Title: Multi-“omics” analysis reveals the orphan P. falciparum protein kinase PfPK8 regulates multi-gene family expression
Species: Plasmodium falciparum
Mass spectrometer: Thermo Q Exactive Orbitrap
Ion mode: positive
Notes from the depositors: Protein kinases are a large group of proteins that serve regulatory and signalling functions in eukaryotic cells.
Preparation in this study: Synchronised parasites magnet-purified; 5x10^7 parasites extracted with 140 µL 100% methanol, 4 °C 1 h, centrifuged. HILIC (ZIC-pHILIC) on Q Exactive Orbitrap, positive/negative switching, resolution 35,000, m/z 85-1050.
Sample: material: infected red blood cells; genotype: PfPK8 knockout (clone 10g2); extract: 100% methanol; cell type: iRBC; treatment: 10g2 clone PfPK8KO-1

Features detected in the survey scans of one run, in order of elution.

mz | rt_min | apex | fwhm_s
422.979 | 15.88 | 1.3e5 | 12
403.005 | 15.88 | 1.3e5 | 13
341.193 | 15.89 | 6.6e5 | 21
336.140 | 15.89 | 3.9e5 | 12
335.075 | 15.89 | 2.1e5 | 11
398.215 | 15.89 | 1.8e5 | 15
500.975 | 15.89 | 1.3e5 | 15
349.766 | 15.89 | 1.3e5 | 14
261.985 | 15.91 | 1.6e5 | 7
334.125 | 15.91 | 1.3e5 | 11
220.004 | 15.91 | 1.3e5 | 12
164.008 | 15.92 | 5.5e5 | 18
849.101 | 15.92 | 3.0e5 | 8
288.129 | 15.92 | 3.0e5 | 13
179.982 | 15.92 | 1.8e5 | 16
302.109 | 15.92 | 1.6e5 | 15
253.092 | 15.92 | 1.3e5 | 12
474.183 | 15.94 | 5.3e5 | 19
402.056 | 15.94 | 2.1e5 | 22
424.193 | 15.94 | 2.1e5 | 21
573.085 | 15.94 | 1.3e5 | 7
100.112 | 15.96 | 2.5e5 | 25
90.055 | 15.96 | 1.4e5 | 40
413.745 | 15.96 | 1.3e5 | 14
708.082 | 15.97 | 7.8e5 | 11
432.067 | 15.97 | 4.9e5 | 11
261.037 | 15.97 | 2.6e5 | 10
730.061 | 15.97 | 1.9e5 | 10
567.062 | 15.97 | 1.8e5 | 10
360.150 | 15.97 | 1.4e5 | 13
665.040 | 15.99 | 5.4e5 | 11
237.016 | 15.99 | 3.5e5 | 10
340.203 | 15.99 | 1.8e5 | 12
308.075 | 15.99 | 1.5e5 | 13
184.090 | 15.99 | 1.3e5 | 9
340.191 | 15.99 | 1.2e5 | 6
273.037 | 16.01 | 7.3e5 | 11
205.082 | 16.01 | 6.1e5 | 11
589.044 | 16.01 | 4.1e5 | 11
219.005 | 16.01 | 3.6e5 | 11
502.987 | 16.01 | 3.4e5 | 11
313.029 | 16.01 | 3.0e5 | 10
291.047 | 16.01 | 2.5e5 | 11
176.961 | 16.01 | 2.1e5 | 40
329.004 | 16.01 | 1.3e5 | 13
475.186 | 16.01 | 1.3e5 | 16
405.009 | 16.03 | 9.5e5 | 13
144.066 | 16.04 | 1.2e5 | 29
390.198 | 16.06 | 1.3e6 | 11
319.161 | 16.06 | 5.4e5 | 12
319.113 | 16.06 | 5.2e5 | 12
508.003 | 16.06 | 4.1e5 | 22
366.097 | 16.06 | 3.3e5 | 11
302.565 | 16.06 | 2.4e5 | 6
276.196 | 16.06 | 1.9e5 | 287
245.149 | 16.06 | 1.8e5 | 403
617.180 | 16.06 | 1.7e5 | 20
340.328 | 16.06 | 1.5e5 | 3
605.017 | 16.06 | 1.2e5 | 12
272.197 | 16.06 | 1.2e5 | 8
246.134 | 16.06 | 1.2e5 | 62
332.258 | 16.06 | 1.1e5 | 25
200.068 | 16.07 | 1.5e5 | 11
476.173 | 16.07 | 1.5e5 | 14
588.087 | 16.09 | 4.3e5 | 12
1013.123 | 16.09 | 1.7e5 | 9
182.058 | 16.11 | 3.5e5 | 11
545.044 | 16.11 | 3.5e5 | 10
156.089 | 16.11 | 2.0e5 | 14
417.138 | 16.11 | 1.9e5 | 13
643.021 | 16.11 | 1.3e5 | 11
324.059 | 16.13 | 1.2e6 | 12
207.998 | 16.13 | 2.6e5 | 14
327.035 | 16.13 | 2.0e5 | 12
112.051 | 16.13 | 1.7e5 | 14
422.036 | 16.14 | 3.9e5 | 14
893.128 | 16.14 | 1.7e5 | 9
567.023 | 16.14 | 1.4e5 | 11
371.025 | 16.14 | 1.4e5 | 6
277.731 | 16.14 | 1.2e5 | 10
469.050 | 16.16 | 6.2e5 | 12
632.077 | 16.16 | 3.7e5 | 9
460.167 | 16.16 | 1.7e5 | 17
485.023 | 16.16 | 1.3e5 | 13
346.041 | 16.17 | 3.9e5 | 11
214.091 | 16.19 | 4.0e5 | 220
574.141 | 16.21 | 1.2e5 | 9
185.116 | 16.23 | 4.1e5 | 31
404.189 | 16.23 | 4.0e5 | 12
142.590 | 16.23 | 3.6e5 | 22
340.805 | 16.23 | 1.9e5 | 15
546.241 | 16.24 | 1.5e5 | 13
530.151 | 16.24 | 1.3e5 | 12
411.114 | 16.26 | 3.8e5 | 11
340.225 | 16.26 | 3.2e5 | 16
487.109 | 16.26 | 1.8e5 | 12
439.143 | 16.26 | 1.4e5 | 16
509.090 | 16.26 | 1.3e5 | 10
386.131 | 16.26 | 1.3e5 | 10
290.146 | 16.28 | 1.8e5 | 20
275.172 | 16.28 | 1.5e5 | 13
376.182 | 16.29 | 3.5e5 | 13
480.261 | 16.29 | 2.4e5 | 13
239.139 | 16.29 | 1.9e5 | 271
235.172 | 16.29 | 1.8e5 | 16
442.147 | 16.31 | 4.7e5 | 13
213.048 | 16.31 | 2.9e5 | 10
441.343 | 16.31 | 1.6e5 | 334
159.040 | 16.31 | 1.6e5 | 10
302.565 | 16.31 | 1.6e5 | 41
464.129 | 16.31 | 1.2e5 | 13
295.094 | 16.32 | 1.3e5 | 11
172.037 | 16.32 | 1.2e5 | 9
134.045 | 16.34 | 8.6e5 | 13
199.033 | 16.34 | 4.5e5 | 10
100.112 | 16.34 | 2.7e5 | 16
284.122 | 16.34 | 2.6e5 | 10
85.064 | 16.34 | 1.2e5 | 363
171.113 | 16.36 | 4.2e5 | 276
198.149 | 16.36 | 2.4e5 | 339
215.006 | 16.36 | 1.5e5 | 11
277.731 | 16.38 | 1.6e5 | 4
305.098 | 16.39 | 5.7e5 | 13
245.186 | 16.39 | 1.6e5 | 90
235.129 | 16.39 | 1.6e5 | 13
120.966 | 16.39 | 1.4e5 | 9
327.080 | 16.39 | 1.4e5 | 13
386.047 | 16.41 | 6.2e5 | 11
298.097 | 16.41 | 3.9e5 | 17
289.162 | 16.41 | 3.0e5 | 13
152.056 | 16.41 | 2.3e5 | 12
200.076 | 16.41 | 1.4e5 | 7
136.062 | 16.41 | 1.2e5 | 18
340.315 | 16.43 | 1.7e5 | 23
399.089 | 16.43 | 1.7e5 | 15
727.122 | 16.43 | 1.5e5 | 8
692.273 | 16.43 | 1.5e5 | 11
402.021 | 16.43 | 1.3e5 | 7
443.134 | 16.44 | 1.4e5 | 18
246.156 | 16.44 | 1.2e5 | 11
250.093 | 16.46 | 2.5e5 | 19
303.047 | 16.46 | 1.9e5 | 14
842.059 | 16.46 | 1.3e5 | 11
261.156 | 16.48 | 4.9e5 | 11
293.084 | 16.48 | 2.0e5 | 14
766.064 | 16.48 | 1.9e5 | 11
156.090 | 16.48 | 1.7e5 | 31
372.545 | 16.49 | 8.7e5 | 14
441.111 | 16.49 | 4.8e5 | 11
434.187 | 16.49 | 1.3e5 | 7
288.129 | 16.53 | 2.3e5 | 15
300.108 | 16.54 | 2.1e5 | 13
138.055 | 16.54 | 1.7e5 | 17
277.731 | 16.54 | 1.2e5 | 10
261.037 | 16.56 | 5.1e5 | 15
285.145 | 16.56 | 2.5e5 | 10
452.359 | 16.56 | 1.3e5 | 6
234.145 | 16.58 | 1.2e6 | 15
585.243 | 16.58 | 1.6e5 | 11
325.160 | 16.59 | 6.4e5 | 13
278.064 | 16.59 | 6.2e5 | 13
396.138 | 16.59 | 3.2e5 | 14
204.027 | 16.59 | 1.3e5 | 11
304.161 | 16.61 | 7.4e5 | 14
283.019 | 16.61 | 6.2e5 | 13
225.016 | 16.61 | 3.5e5 | 12
208.982 | 16.61 | 2.0e5 | 13
412.304 | 16.61 | 1.6e5 | 5
298.993 | 16.61 | 1.4e5 | 12
187.000 | 16.64 | 4.4e5 | 16
291.130 | 16.64 | 3.8e5 | 12
227.677 | 16.64 | 2.4e5 | 18
127.039 | 16.64 | 1.5e5 | 12
347.249 | 16.64 | 1.3e5 | 25
377.167 | 16.66 | 3.6e5 | 11
340.328 | 16.66 | 1.3e5 | 14
243.026 | 16.67 | 6.5e5 | 13
260.053 | 16.67 | 5.2e5 | 11
265.008 | 16.67 | 2.4e5 | 11
360.140 | 16.67 | 2.4e5 | 13
391.182 | 16.67 | 2.0e5 | 16
404.025 | 16.67 | 1.7e5 | 13
318.204 | 16.67 | 1.3e5 | 12
248.124 | 16.71 | 1.4e5 | 16
276.156 | 16.73 | 1.2e6 | 22
306.093 | 16.73 | 1.5e5 | 14
142.948 | 16.74 | 1.2e5 | 43
277.032 | 16.76 | 1.7e5 | 12
320.109 | 16.76 | 1.4e5 | 15
424.192 | 16.76 | 1.3e5 | 11
633.257 | 16.76 | 1.2e5 | 11
348.757 | 16.76 | 1.2e5 | 15
449.077 | 16.78 | 4.2e5 | 12
290.098 | 16.78 | 2.1e5 | 15
746.098 | 16.80 | 1.7e5 | 13
362.063 | 16.83 | 2.6e5 | 11
600.225 | 16.84 | 1.9e5 | 13
205.068 | 16.88 | 2.3e5 | 45
278.107 | 16.88 | 1.8e5 | 11
346.124 | 16.88 | 1.2e5 | 10
285.069 | 16.91 | 3.5e5 | 12
290.146 | 16.91 | 1.8e5 | 11
448.204 | 16.91 | 1.2e5 | 10
277.103 | 16.93 | 1.1e6 | 13
259.093 | 16.93 | 1.6e5 | 13
528.187 | 16.95 | 6.9e5 | 13
219.026 | 16.95 | 5.4e5 | 14
283.019 | 16.95 | 4.1e5 | 12
340.191 | 16.95 | 1.4e5 | 10
474.182 | 16.95 | 1.2e5 | 11
232.140 | 16.96 | 1.8e5 | 19
115.075 | 16.96 | 1.3e5 | 103
352.701 | 17.00 | 1.8e5 | 12
278.063 | 17.00 | 1.6e5 | 11
298.096 | 17.00 | 1.3e5 | 11
172.170 | 17.01 | 2.3e5 | 321
287.028 | 17.01 | 1.9e5 | 12
509.102 | 17.01 | 1.5e5 | 6
271.054 | 17.05 | 7.3e5 | 12
264.091 | 17.05 | 2.3e5 | 19
395.123 | 17.06 | 3.5e5 | 12
245.077 | 17.06 | 2.8e5 | 11
306.093 | 17.06 | 1.4e5 | 18
363.115 | 17.06 | 1.2e5 | 13
348.757 | 17.06 | 1.1e5 | 29
453.411 | 17.11 | 1.5e5 | 76
377.166 | 17.13 | 1.6e5 | 12
361.183 | 17.13 | 1.4e5 | 11
393.290 | 17.13 | 1.2e5 | 73
183.086 | 17.15 | 4.2e5 | 218
651.114 | 17.15 | 2.2e5 | 14
167.034 | 17.15 | 2.0e5 | 168
635.140 | 17.16 | 9.8e5 | 15
168.990 | 17.16 | 3.0e5 | 12
340.203 | 17.16 | 2.2e5 | 28
247.140 | 17.16 | 2.1e5 | 11
192.138 | 17.16 | 1.7e5 | 326
115.123 | 17.16 | 1.2e5 | 33
733.108 | 17.18 | 4.7e5 | 15
340.315 | 17.18 | 2.0e5 | 17
307.213 | 17.18 | 1.2e5 | 8
299.220 | 17.20 | 3.2e5 | 375
151.097 | 17.20 | 2.7e5 | 415
120.966 | 17.20 | 2.0e5 | 10
831.077 | 17.20 | 1.7e5 | 14
265.180 | 17.20 | 1.5e5 | 400
318.069 | 17.20 | 1.4e5 | 12
116.011 | 17.20 | 1.4e5 | 9
186.016 | 17.20 | 1.2e5 | 12
391.182 | 17.21 | 1.3e5 | 13
340.327 | 17.21 | 1.2e5 | 5
212.112 | 17.31 | 6.9e5 | 339
120.966 | 17.31 | 2.4e5 | 7
217.068 | 17.31 | 1.7e5 | 19
477.138 | 17.31 | 1.3e5 | 12
144.138 | 17.33 | 4.1e5 | 337
287.147 | 17.33 | 1.4e5 | 13
116.011 | 17.33 | 1.2e5 | 5
340.225 | 17.34 | 3.4e5 | 16
250.188 | 17.34 | 3.0e5 | 793
478.226 | 17.34 | 1.4e5 | 12
337.172 | 17.38 | 1.2e5 | 12
137.983 | 17.48 | 2.6e5 | 17
252.977 | 17.48 | 2.0e5 | 14
310.009 | 17.50 | 4.2e5 | 11
133.028 | 17.50 | 4.0e5 | 13
230.995 | 17.50 | 1.2e5 | 10
248.022 | 17.51 | 2.3e5 | 12
142.939 | 17.55 | 2.1e5 | 67
412.304 | 17.57 | 1.3e5 | 33
340.205 | 17.58 | 2.0e5 | 10
279.686 | 17.60 | 2.1e5 | 21
347.229 | 17.65 | 4.0e5 | 14
210.061 | 17.70 | 1.2e6 | 14
193.034 | 17.70 | 1.6e5 | 12
215.016 | 17.73 | 9.3e5 | 13
378.058 | 17.73 | 4.3e5 | 12
230.990 | 17.75 | 3.2e5 | 12
130.967 | 17.75 | 2.2e5 | 13
120.966 | 17.75 | 1.5e5 | 4
105.029 | 17.75 | 1.2e5 | 7
606.084 | 17.82 | 7.5e5 | 12
444.031 | 17.83 | 1.4e5 | 14
205.118 | 17.85 | 9.8e5 | 12
340.303 | 17.85 | 4.2e5 | 14
476.210 | 17.85 | 2.3e5 | 12
340.202 | 17.85 | 2.1e5 | 7
628.065 | 17.85 | 1.8e5 | 12
319.161 | 17.88 | 3.5e5 | 15
340.216 | 17.90 | 4.9e5 | 4
306.093 | 17.90 | 4.2e5 | 12
158.154 | 17.90 | 1.5e5 | 116
348.757 | 17.90 | 1.3e5 | 20
328.075 | 17.93 | 1.3e5 | 13
464.081 | 17.95 | 5.6e5 | 14
340.303 | 17.97 | 3.2e5 | 10
242.642 | 18.02 | 1.2e6 | 17
262.140 | 18.04 | 4.2e5 | 13
1054.342 | 18.07 | 1.2e5 | 14
446.085 | 18.08 | 2.7e5 | 12
279.157 | 18.12 | 5.8e5 | 75
88.076 | 18.12 | 1.4e5 | 216
466.113 | 18.14 | 3.2e5 | 12
302.657 | 18.17 | 1.2e5 | 9
304.161 | 18.20 | 8.6e5 | 12
340.205 | 18.20 | 2.3e5 | 15
276.156 | 18.22 | 4.1e5 | 12
337.172 | 18.24 | 3.4e5 | 22
306.075 | 18.31 | 1.2e5 | 16
340.216 | 18.32 | 4.5e5 | 5
392.130 | 18.32 | 2.1e5 | 12
344.975 | 18.36 | 2.2e5 | 10
340.020 | 18.38 | 4.4e5 | 11
120.966 | 18.39 | 1.3e5 | 6
506.174 | 18.43 | 1.9e5 | 12
449.151 | 18.56 | 1.2e5 | 11
340.215 | 18.58 | 3.9e5 | 4
453.276 | 18.58 | 1.6e5 | 14
340.204 | 18.65 | 2.2e5 | 9
340.225 | 18.70 | 2.9e5 | 18
453.411 | 18.70 | 1.6e5 | 8
100.112 | 18.72 | 6.1e5 | 113
340.303 | 18.72 | 4.7e5 | 8
239.128 | 18.72 | 1.3e5 | 21
188.617 | 18.74 | 1.6e5 | 12
375.223 | 18.79 | 3.8e5 | 13
188.116 | 18.81 | 7.6e5 | 13
642.393 | 18.88 | 1.5e5 | 27
321.701 | 18.93 | 5.1e5 | 26
302.565 | 18.98 | 1.6e5 | 10
340.303 | 19.01 | 3.9e5 | 8
453.411 | 19.01 | 1.3e5 | 9
142.948 | 19.08 | 1.9e5 | 193
340.216 | 19.15 | 4.3e5 | 10
340.315 | 19.20 | 2.1e5 | 12
340.205 | 19.26 | 2.7e5 | 14
526.874 | 19.31 | 1.2e5 | 16
340.328 | 19.31 | 1.2e5 | 14
120.966 | 19.33 | 1.4e5 | 10
340.303 | 19.38 | 3.6e5 | 13
453.410 | 19.38 | 1.5e5 | 13
340.315 | 19.45 | 1.9e5 | 4
340.717 | 19.45 | 1.6e5 | 4
322.077 | 19.51 | 2.3e5 | 12
104.113 | 19.51 | 1.6e5 | 7
234.077 | 19.53 | 1.3e5 | 202
186.136 | 19.55 | 1.2e5 | 7
344.058 | 19.55 | 1.2e5 | 13
206.654 | 19.58 | 2.7e5 | 19
340.315 | 19.58 | 2.0e5 | 10
104.100 | 19.63 | 4.4e5 | 12
258.181 | 19.63 | 1.6e5 | 20
206.152 | 19.65 | 9.5e5 | 19
340.215 | 19.65 | 4.7e5 | 11
453.276 | 19.65 | 1.7e5 | 21
340.328 | 19.66 | 1.2e5 | 19
104.114 | 19.69 | 3.7e5 | 12
340.204 | 19.76 | 2.1e5 | 16
104.100 | 19.81 | 2.3e5 | 12
133.086 | 19.81 | 1.7e5 | 318
340.224 | 19.83 | 2.8e5 | 10
144.048 | 19.97 | 2.5e5 | 35
217.068 | 19.99 | 3.6e5 | 237
120.966 | 20.01 | 1.2e5 | 12
122.071 | 20.04 | 7.3e5 | 36
340.216 | 20.06 | 4.1e5 | 12
265.082 | 20.06 | 1.4e5 | 22
205.068 | 20.09 | 2.8e5 | 220
348.757 | 20.11 | 1.2e5 | 46
340.315 | 20.14 | 1.9e5 | 11
453.411 | 20.19 | 1.5e5 | 11
265.142 | 20.19 | 1.2e5 | 14
526.874 | 20.22 | 1.2e5 | 51
340.303 | 20.26 | 4.0e5 | 14
260.149 | 20.28 | 2.5e5 | 404
203.007 | 20.33 | 1.2e5 | 146
111.044 | 20.36 | 2.2e5 | 275
300.706 | 20.36 | 1.2e5 | 39
244.154 | 20.38 | 2.4e5 | 400
351.250 | 20.40 | 1.3e5 | 30
300.203 | 20.41 | 2.8e5 | 88
347.249 | 20.41 | 1.4e5 | 28
358.233 | 20.41 | 1.4e5 | 54
302.565 | 20.44 | 1.6e5 | 17
340.215 | 20.48 | 3.8e5 | 9
340.316 | 20.48 | 1.8e5 | 3
453.275 | 20.49 | 1.2e5 | 8
340.303 | 20.56 | 4.0e5 | 8
340.203 | 20.56 | 1.9e5 | 5
453.411 | 20.56 | 1.3e5 | 20
277.731 | 20.56 | 1.2e5 | 9
340.225 | 20.61 | 2.8e5 | 16
196.134 | 20.76 | 1.5e5 | 6
105.029 | 20.76 | 1.3e5 | 13
299.711 | 20.80 | 3.0e5 | 76
340.316 | 20.87 | 1.6e5 | 15
307.213 | 20.87 | 1.5e5 | 26
453.276 | 20.87 | 1.4e5 | 10
329.244 | 20.87 | 1.1e5 | 48
340.215 | 20.89 | 4.3e5 | 5
